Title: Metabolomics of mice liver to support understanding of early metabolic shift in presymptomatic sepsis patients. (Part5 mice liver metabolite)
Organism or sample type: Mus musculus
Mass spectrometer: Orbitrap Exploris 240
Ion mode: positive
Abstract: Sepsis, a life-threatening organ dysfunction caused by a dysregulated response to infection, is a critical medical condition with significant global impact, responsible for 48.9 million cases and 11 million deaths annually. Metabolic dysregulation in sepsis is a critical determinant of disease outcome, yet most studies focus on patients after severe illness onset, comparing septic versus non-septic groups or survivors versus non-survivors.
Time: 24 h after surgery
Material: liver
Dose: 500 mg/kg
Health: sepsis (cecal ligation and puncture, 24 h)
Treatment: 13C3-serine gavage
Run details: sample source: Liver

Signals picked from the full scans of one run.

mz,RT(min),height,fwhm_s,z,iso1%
449.078,0.91,3.6e5,3,1,18
88.076,0.91,2.6e5,38,1,7
259.143,0.91,2.2e5,3,-,-
256.134,0.91,2.2e5,3,-,-
297.115,0.91,2.2e5,3,-,-
302.140,0.91,1.9e5,3,-,-
85.089,0.91,1.7e5,3,-,-
329.096,0.91,1.3e5,3,-,-
217.239,0.91,1.2e5,3,-,-
118.086,0.92,8.4e5,9,-,-
80.049,0.95,2.5e5,5,-,-
208.087,0.96,6.9e5,3,1,9
75.092,0.96,5.0e5,3,-,-
147.163,0.96,3.3e5,3,1,9
246.090,0.96,2.2e5,3,-,-
160.181,0.96,1.1e5,4,-,-
162.956,0.96,1.1e5,23,-,-
248.090,0.98,2.7e5,6,1,7
80.049,0.99,2.6e5,4,-,-
130.965,1.00,4.3e5,4,-,-
116.986,1.00,2.2e5,4,-,-
114.988,1.00,2.2e5,3,-,-
86.009,1.00,1.5e5,3,-,-
86.993,1.02,7.6e5,3,1,14
105.003,1.02,6.3e5,3,1,14
132.998,1.02,5.2e5,3,1,12
216.951,1.02,4.2e5,3,-,-
218.984,1.02,4.1e5,3,1,25
148.977,1.02,2.9e5,52,-,-
125.953,1.02,2.6e5,3,-,-
89.107,1.02,2.5e5,3,-,-
102.970,1.02,2.4e5,3,-,-
234.961,1.02,2.4e5,3,-,-
232.923,1.02,2.3e5,4,1,18
121.016,1.02,2.2e5,3,-,-
248.900,1.02,2.2e5,4,-,-
232.999,1.02,2.1e5,3,-,-
68.982,1.02,1.9e5,3,-,-
151.009,1.02,1.8e5,3,-,-
120.020,1.02,1.7e5,3,-,-
249.949,1.02,1.6e5,3,1,15
127.950,1.02,1.6e5,3,-,-
254.084,1.02,1.6e5,3,-,-
119.959,1.02,1.4e5,8,-,-
147.014,1.02,1.4e5,3,-,-
137.030,1.02,1.2e5,3,-,-
250.933,1.02,1.2e5,3,-,-
115.087,1.05,9.7e5,2,-,-
70.065,1.05,5.0e5,3,-,-
155.079,1.06,6.4e5,3,-,-
247.038,1.06,1.4e5,2,-,-
169.095,1.08,1.4e6,4,-,-
298.187,1.08,1.3e6,3,1,13
191.077,1.08,9.0e5,2,-,-
171.053,1.08,8.6e5,3,-,-
164.930,1.08,5.5e5,2,-,-
276.871,1.08,4.0e5,2,-,-
84.081,1.08,3.3e5,5,-,-
158.964,1.08,2.6e5,3,-,-
268.855,1.08,1.9e5,3,-,-
275.208,1.08,1.3e5,3,-,-
174.896,1.09,8.9e5,3,-,-
158.922,1.09,4.4e5,3,-,-
84.911,1.09,4.0e5,3,-,-
142.948,1.09,4.0e5,3,-,-
198.876,1.09,4.0e5,3,-,-
156.042,1.09,3.1e5,3,-,-
120.966,1.09,2.7e5,3,-,-
86.909,1.09,1.7e5,3,-,-
243.109,1.11,6.1e5,2,-,-
115.087,1.11,3.3e5,3,-,-
234.145,1.11,1.9e5,3,-,-
142.026,1.11,1.9e5,3,-,-
204.134,1.11,1.7e5,2,-,-
303.214,1.11,1.5e5,3,-,-
129.102,1.11,1.4e5,4,-,-
170.092,1.12,1.2e6,2,-,-
148.004,1.12,1.2e6,3,-,-
189.160,1.12,9.9e5,3,-,-
213.098,1.12,7.9e5,2,-,-
88.039,1.12,7.6e5,3,-,-
161.128,1.12,6.7e5,3,-,-
95.060,1.12,3.2e5,3,-,-
87.055,1.12,2.8e5,3,-,-
198.097,1.12,1.9e5,3,-,-
108.011,1.13,1.1e6,3,-,-
133.061,1.13,1.1e6,3,-,-
163.978,1.13,8.1e5,3,-,-
196.968,1.13,6.4e5,3,-,-
275.171,1.13,5.5e5,4,-,-
116.034,1.13,4.3e5,3,-,-
74.024,1.13,3.5e5,3,-,-
157.074,1.13,3.3e5,3,-,-
262.140,1.13,3.0e5,3,-,-
429.971,1.13,2.5e5,3,-,-
127.021,1.13,2.5e5,3,-,-
83.060,1.13,1.7e5,4,-,-
98.984,1.13,1.4e5,6,-,-
127.019,1.13,1.3e5,3,-,-
206.055,1.14,1.3e6,3,-,-
125.000,1.14,8.4e5,3,-,-
349.985,1.14,3.1e5,2,-,-
193.082,1.14,2.3e5,2,-,-
204.087,1.14,2.0e5,3,-,-
309.088,1.14,2.0e5,3,-,-
197.952,1.14,2.0e5,3,-,-
325.001,1.14,1.5e5,3,-,-
331.070,1.14,1.5e5,3,-,-
185.071,1.15,8.8e5,3,-,-
175.144,1.15,5.6e5,3,-,-
216.063,1.15,4.5e5,2,-,-
283.998,1.15,4.2e5,3,-,-
290.100,1.15,2.4e5,3,-,-
363.006,1.15,2.3e5,3,-,-
220.093,1.15,1.6e5,3,-,-
172.992,1.15,1.3e5,14,-,-
272.089,1.16,1.4e6,3,-,-
327.040,1.16,7.3e5,3,-,-
189.980,1.16,5.8e5,3,-,-
248.161,1.16,4.1e5,4,-,-
170.058,1.17,7.0e5,3,-,-
84.044,1.19,1.3e6,3,-,-
74.060,1.19,1.0e6,5,-,-
560.079,1.19,5.7e5,5,1,20
194.058,1.19,5.4e5,2,-,-
101.071,1.19,4.9e5,4,-,-
326.108,1.19,4.0e5,3,-,-
250.122,1.19,3.1e5,5,-,-
290.087,1.19,3.1e5,3,-,-
169.058,1.19,2.8e5,3,-,-
185.032,1.19,2.5e5,3,-,-
247.001,1.19,2.3e5,3,-,-
248.088,1.19,1.5e5,3,-,-
148.074,1.19,1.2e5,4,-,-
227.114,1.20,9.7e5,4,1,17
237.181,1.20,3.8e5,2,-,-
332.193,1.20,3.4e5,4,-,-
132.065,1.21,4.7e5,3,-,-
204.098,1.21,3.5e5,3,-,-
158.092,1.21,3.3e5,3,-,-
80.049,1.21,2.6e5,28,-,-
178.107,1.21,2.4e5,3,-,-
176.116,1.21,2.3e5,3,-,-
76.076,1.21,2.3e5,3,-,-
177.087,1.21,2.1e5,4,-,-
191.066,1.21,1.8e5,3,-,-
247.058,1.21,1.8e5,3,-,-
119.118,1.21,1.7e5,3,-,-
374.251,1.21,1.6e5,3,-,-
221.077,1.21,1.2e5,4,-,-
102.055,1.22,1.3e6,3,-,-
296.066,1.22,1.2e6,3,1,12
276.155,1.22,9.9e5,3,1,14
153.092,1.22,7.1e5,3,-,-
124.087,1.22,6.4e5,2,-,-
257.124,1.22,4.8e5,4,-,-
294.148,1.22,4.7e5,3,-,-
116.071,1.22,4.2e5,3,-,-
284.135,1.22,3.9e5,3,-,-
97.028,1.22,3.0e5,3,-,-
382.043,1.22,3.0e5,3,-,-
360.235,1.22,3.0e5,2,-,-
106.086,1.22,2.4e5,3,-,-
305.182,1.22,2.4e5,4,-,-
247.985,1.22,2.3e5,3,-,-
308.151,1.22,2.1e5,3,-,-
135.081,1.22,1.8e5,2,-,-
164.109,1.22,1.8e5,3,-,-
349.033,1.22,1.7e5,2,-,-
210.134,1.22,1.7e5,4,-,-
187.071,1.22,1.4e5,3,-,-
187.629,1.22,1.4e5,3,-,-
145.050,1.23,1.2e6,5,1,13
85.028,1.23,1.1e6,4,1,8
280.995,1.23,9.6e5,4,1,15
163.060,1.23,9.3e5,5,-,-
207.098,1.23,5.3e5,2,-,-
127.039,1.23,4.9e5,5,-,-
217.082,1.23,4.7e5,2,-,-
407.076,1.23,3.9e5,3,-,-
154.134,1.23,3.6e5,3,-,-
162.076,1.23,3.6e5,4,-,-
415.053,1.23,1.3e5,3,-,-
355.032,1.23,1.2e5,3,-,-
201.107,1.23,1.2e5,3,-,-
160.097,1.24,1.1e6,3,-,-
206.063,1.24,1.8e5,2,-,-
69.034,1.24,1.4e5,7,-,-
175.058,1.25,9.1e5,3,-,-
161.128,1.25,4.3e5,2,-,-
162.112,1.25,3.6e5,3,-,-
144.102,1.25,2.6e5,3,-,-
153.076,1.25,1.2e5,3,-,-
90.091,1.26,1.9e5,4,-,-
249.072,1.26,1.6e5,3,-,-
205.082,1.27,2.2e5,2,-,-
119.959,1.27,1.5e5,30,-,-
310.113,1.27,1.5e5,3,-,-
289.162,1.27,1.5e5,8,-,-
219.170,1.27,1.4e5,3,-,-
